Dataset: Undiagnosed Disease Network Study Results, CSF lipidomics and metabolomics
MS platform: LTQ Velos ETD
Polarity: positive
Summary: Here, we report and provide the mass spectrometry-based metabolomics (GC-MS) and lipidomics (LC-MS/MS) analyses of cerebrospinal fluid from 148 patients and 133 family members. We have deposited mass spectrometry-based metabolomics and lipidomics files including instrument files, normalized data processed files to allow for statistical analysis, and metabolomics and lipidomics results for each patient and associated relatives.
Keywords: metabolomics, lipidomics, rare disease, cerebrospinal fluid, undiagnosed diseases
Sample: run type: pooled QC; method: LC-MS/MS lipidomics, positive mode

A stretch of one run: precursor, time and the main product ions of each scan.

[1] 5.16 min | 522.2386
strong (>30%): 513.7986 449.1361 505.1636 504.3097
medium (5-30%): 462.1906 514.4601 466.1062 464.4054 422.0901 463.0990 321.8277 487.2257 476.5310 343.7083 303.1441 434.3096 459.7860
weak (<5%): 448.1751 500.5014 469.3744 478.2101 447.1341 440.8161 347.2772 137.1456 435.4972 410.0628 479.0669

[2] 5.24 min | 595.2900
strong (>30%): 481.1756 539.2286
medium (5-30%): 425.1115 595.2947
weak (<5%): 133.0855 409.1069

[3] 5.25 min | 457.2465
strong (>30%): 156.1386
medium (5-30%): 157.1413 457.2504 213.0086 325.1613 193.0854
weak (<5%): 91.0319

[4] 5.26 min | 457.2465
strong (>30%): 439.3627 156.1078 397.3244 390.2333 412.9753 325.2345 369.2356 440.3795 399.3177
medium (5-30%): 401.1008 267.2607 438.7129 157.1896 421.4136 255.1560 311.1801 372.1837 327.3883 383.2170 212.9779 425.2801 427.4147 398.3351 359.3124 253.2280 323.2027 251.2151 193.1468

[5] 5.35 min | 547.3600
strong (>30%): 529.3084 530.4576 487.2522
medium (5-30%): 503.3321 489.2983 538.5286 488.5036 541.2559 501.2799 511.5532 473.2293 421.2256 237.2993 459.2980 415.1106 417.1617 471.2950 246.9593
weak (<5%): 517.1067 537.7717 515.4717 516.4091 399.0911 222.9424 491.1225 485.2175 435.2160 526.7510

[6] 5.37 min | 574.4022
strong (>30%): 565.2616 557.3244 556.3630
medium (5-30%): 565.9389 507.5195 514.1870 527.4753 539.3278 321.9247 515.2093 454.4515 343.7679 365.7950
weak (<5%): 538.6515 487.4599 530.1623 299.7216 526.6142 521.3652 502.0183 563.0905 529.1137 277.6976 410.2291 500.3048 327.9289 371.2239 488.3373

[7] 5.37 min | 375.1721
strong (>30%): 319.1099 375.1730 263.0473

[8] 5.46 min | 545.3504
strong (>30%): 444.7111 528.2911 486.1556 447.2036 425.9185 487.1743 485.0984 501.1381
medium (5-30%): 502.5235 283.2365 536.3196 491.5519 526.3848 510.4084 413.1837 459.6831 475.1538 285.9116 267.0686 327.8845 311.1447 457.2654 299.2322 279.3376 285.1002 433.3377 321.3428 503.3071

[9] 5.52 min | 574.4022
strong (>30%): 557.3434 556.2593 539.2530 565.4977 481.0978
medium (5-30%): 514.2159 507.4480 520.5822 525.1588 518.1724 493.2674 521.4021 517.3665 515.1167 487.3252 441.2213 516.1805 459.0908 330.9737 417.3535 502.9568 530.1356 479.1639 486.3546 343.2148 568.6431 497.2699 481.9609

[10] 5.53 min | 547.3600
strong (>30%): 529.3141 530.3304 487.1890
medium (5-30%): 538.1968 488.3562 489.2437 459.1579 538.8928 515.1181 511.2441 501.4551
weak (<5%): 531.2578 357.1896 417.3123 431.1934 471.1808 387.2715 503.0929 461.1255 458.1219 197.0706 415.3716 303.3347 386.4286 341.1898 536.3977 335.1243 505.1306

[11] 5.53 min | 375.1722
strong (>30%): 319.1102 375.1733 263.0475

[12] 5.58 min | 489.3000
strong (>30%): 377.1789 376.1764
medium (5-30%): 433.2432 321.1157 320.1143 375.1754
weak (<5%): 263.0387 319.1126 433.1565 432.2379 174.2247 357.1531 302.8975 141.1836 188.7738 191.8952 195.1114

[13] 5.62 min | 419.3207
strong (>30%): 192.0960 191.0900 209.1226 163.1171
medium (5-30%): 162.1109 373.3160 190.0839
weak (<5%): 372.3099 133.0843 208.1163 134.0906 150.0853 191.1114

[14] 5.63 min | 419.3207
strong (>30%): 209.0962
medium (5-30%): 401.2891 400.3132 191.0946 192.0707 208.1744 373.3042 372.2987 163.1401
weak (<5%): 162.1728 190.1428

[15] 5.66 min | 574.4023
strong (>30%): 556.4426 557.4578 520.6783
medium (5-30%): 524.7868 539.2977 555.5160 352.1051 565.9443 514.4236 411.2970 507.8252 503.0416
weak (<5%): 516.4532 416.2815 538.5233 366.7691 378.8312 481.2716 389.7355 257.3242 496.5327 340.7379 542.2064 521.5874 443.3677 369.4229 269.1732 403.3615

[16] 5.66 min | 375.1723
strong (>30%): 319.1102 375.1733 263.0475

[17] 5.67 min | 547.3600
strong (>30%): 487.2594 530.3064 529.2440 538.2091
medium (5-30%): 488.2725 538.9188 485.2639 475.2204 431.1772 357.2863 459.2023 515.3049 417.2295 511.2812 503.1697 527.2441 353.3839
weak (<5%): 489.2995 460.6863 371.2176 181.0423 531.2257 501.3844 255.1542 209.0845 475.9307 303.1916 347.2778

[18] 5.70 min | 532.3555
strong (>30%): 375.1732 431.2356
medium (5-30%): 487.2988 319.1096
weak (<5%): 532.3562

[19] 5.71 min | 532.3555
strong (>30%): 487.2935
medium (5-30%): 431.2310
weak (<5%): 487.9777

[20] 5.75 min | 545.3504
strong (>30%): 485.2767 473.7145 503.3336 327.3320 527.4120 509.2045 385.2780 481.2623 191.1971 433.1767 461.4461 528.4644 345.2960
medium (5-30%): 489.4034 182.9867 512.4088 387.2413 153.1061 389.1711

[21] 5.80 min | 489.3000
strong (>30%): 377.1786 376.1763
medium (5-30%): 433.2423 320.1140 321.1160 375.1700
weak (<5%): 432.2360 188.7965 403.2272 188.2014 363.7900 205.9846 332.7481 319.1044

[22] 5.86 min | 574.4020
strong (>30%): 556.3881 557.4141
medium (5-30%): 539.3838 451.3680 452.3979 516.3184 487.1961 530.7113 514.3236 488.5156 388.1041 521.3157 515.2818 511.7181 419.4030 332.1901 544.6945 531.7349 331.1949 529.2999 538.3105 555.2916 401.1896 518.1440 251.1983 420.4442 470.2744 509.7007

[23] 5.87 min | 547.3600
strong (>30%): 538.1911 529.3552 530.3514 487.2468 538.8653
medium (5-30%): 488.3039 511.1918 489.2477 474.7641
weak (<5%): 503.2831 491.2530 459.2731 515.2516 221.2224 209.1221 357.2653 419.3005 415.2326 417.2777 403.3217 361.3398 473.3265 341.1241 423.4113 449.2495 432.2929

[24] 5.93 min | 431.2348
strong (>30%): 375.1728 319.1099
medium (5-30%): 263.0472

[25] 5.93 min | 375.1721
strong (>30%): 319.1101 375.1732 263.0475

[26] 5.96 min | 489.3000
strong (>30%): 377.1790 376.1768
medium (5-30%): 433.2415 320.1111 321.1190 225.0526 255.2818 90.9980 468.2995

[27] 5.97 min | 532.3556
strong (>30%): 487.3176
medium (5-30%): 431.2639 515.3777
weak (<5%): 487.9532

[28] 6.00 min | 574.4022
strong (>30%): 481.1430
medium (5-30%): 481.9787 565.2084
weak (<5%): 508.2003 539.3710 487.4392 486.2264 556.3146 557.3111 177.1448 384.2638

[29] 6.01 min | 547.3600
strong (>30%): 487.2917 530.4313 529.3696 488.3339
medium (5-30%): 538.4067 486.2146 489.2495 431.2425
weak (<5%): 511.5568 415.2448 481.5724 379.3912 199.1010 443.2701 312.3304 539.0618 503.8609 435.2839 483.1393 527.9464 476.3986 519.4217 524.6090 459.3857 433.3549 245.1195 440.8195 314.8854

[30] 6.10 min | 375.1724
strong (>30%): 319.1100 375.1730 263.0473

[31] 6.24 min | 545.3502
strong (>30%): 487.4445 491.8521 527.4080 485.1483 540.9500 528.4567 489.3027 415.3990
medium (5-30%): 478.3969 536.7555 486.2519 509.3247 526.6854 519.0703 529.7853 481.4559 404.9321 501.2172 385.0902 345.1659 386.3878 513.2948 357.2595 469.4043 471.3376 425.1768 371.2887 459.4298

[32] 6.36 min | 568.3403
strong (>30%): 550.3132 184.0164
medium (5-30%): 508.2349 509.2097 551.3400
weak (<5%): 510.2454 559.8392

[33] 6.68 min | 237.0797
strong (>30%): 219.1297 104.0723
medium (5-30%): 179.1202 177.1567 209.1463 191.2027 195.1778 123.0775 105.1426 218.1371 163.1581 152.1634 138.1507
weak (<5%): 137.1401 220.1242 201.2171 113.1290 153.1726 175.1781 205.1638 159.1361 135.1467 139.1383 181.2298 149.1362 161.1609 167.2104

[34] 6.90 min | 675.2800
strong (>30%): 619.2109 568.8608
medium (5-30%): 618.5139 563.1959
weak (<5%): 560.2704

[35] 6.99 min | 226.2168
strong (>30%): 86.1015 100.1033 208.1521 167.1358 141.0452 166.0990 209.1271
medium (5-30%): 168.2117 184.1389 150.1247 190.1487 191.2314 138.1268
weak (<5%): 184.8358 127.0390 112.1019 169.1741 183.0519 178.8479 128.1443 182.1476

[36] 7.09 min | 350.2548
strong (>30%): 171.1010 218.1355
medium (5-30%): 333.2497 143.0845 332.2466 144.0897
weak (<5%): 115.1207

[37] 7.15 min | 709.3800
strong (>30%): 649.4351 691.4247 692.3926 650.4583 651.3345
medium (5-30%): 481.1453 665.5229 667.3393 633.5064 690.5548 646.1523 579.3702 445.4180 679.0836 581.1909 666.4505 624.1860 480.1700 184.1228 663.4202 673.3404 683.5079 635.4658 559.1992 593.2559 621.4011 659.2375 700.0948

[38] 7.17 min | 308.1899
strong (>30%): 267.1526 176.0977
medium (5-30%): 171.0895 218.1177 129.0085 285.1651 308.1888 290.3006 168.2047
weak (<5%): 291.1978 102.1198 289.2820 272.2522

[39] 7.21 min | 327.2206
strong (>30%): 267.1635 285.1740
medium (5-30%): 268.1671 286.1776

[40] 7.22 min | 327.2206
strong (>30%): 267.1753
medium (5-30%): 268.1337 285.0919 309.1718
weak (<5%): 286.1015

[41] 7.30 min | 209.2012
strong (>30%): 191.0945 182.2082 149.1147
medium (5-30%): 167.1565 139.1415 192.1470 152.1768 163.1718 153.1168 151.1115 121.1167 135.1373
weak (<5%): 181.1180 133.1298 113.1149 123.1399 109.0409 177.0232 166.1752 111.1300

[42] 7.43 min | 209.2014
strong (>30%): 191.1082 182.1758 167.1520 149.0727 139.1077
medium (5-30%): 152.1698 151.0853 153.0880 192.0844 135.1031
weak (<5%): 121.1029 173.1949 125.1122 165.1911 177.2087 123.1546

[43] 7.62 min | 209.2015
strong (>30%): 191.0938 149.0550 167.0717
medium (5-30%): 139.1214 152.1545 192.1734 151.1880 163.1450 124.0996 181.2333
weak (<5%): 123.0775 113.0537 177.1809 135.1763 111.1385 138.1494 145.1306

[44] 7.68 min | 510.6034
strong (>30%): 192.0962 210.1291 163.1172 191.0901 193.1022 164.1234
medium (5-30%): 162.1110 133.0844
weak (<5%): 255.2324 134.0907 209.1229 211.1334 150.0856 191.1122

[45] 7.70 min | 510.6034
strong (>30%): 210.0894 492.5518 491.5880 192.0706 464.5695
medium (5-30%): 463.5605 191.0634 193.0734 163.0915 493.3471 211.1266 209.1616
weak (<5%): 162.1003 164.0983 490.5482 150.1319

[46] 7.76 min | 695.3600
strong (>30%): 637.3363 686.5919 659.3947 687.6049
medium (5-30%): 660.3793 688.4833 638.3731 658.7158 656.5869 657.5546 636.7037 679.4641 677.4276
weak (<5%): 639.4247 678.6151 652.4919 651.3930 654.4065 635.5270 565.2853 689.5883 640.3914

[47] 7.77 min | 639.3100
strong (>30%): 583.2498 527.1868
medium (5-30%): 582.2474 526.1837 639.3133 394.0903 395.0920 393.0870
weak (<5%): 337.0247 338.0274 471.1249 339.0291 525.1793

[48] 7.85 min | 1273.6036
strong (>30%): 581.2444 525.1807
medium (5-30%): 637.3068 393.0872
weak (<5%): 582.2269 469.1181 351.9006 161.0085 1174.2498 288.7496 102.0638 337.3629

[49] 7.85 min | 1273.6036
strong (>30%): 637.2854 581.2030
medium (5-30%): 525.1404

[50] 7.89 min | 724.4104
strong (>30%): 638.4852 706.4590 692.4896 690.4487 707.6113
medium (5-30%): 637.7970 267.3373 675.5692 687.3849 668.8890 662.5190 664.5736 554.4654 283.1779 358.3726 232.0558 534.0185 217.0872 446.3543 656.4810 408.3161 467.4441 535.4261 680.4196 529.4404 658.0496 353.1761 582.2652

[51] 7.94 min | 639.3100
strong (>30%): 583.2499 527.1868
medium (5-30%): 582.2476 526.1847 639.3141 394.0903 395.0922
weak (<5%): 393.0874 338.0288 471.1242 337.0251 339.0291 525.1838
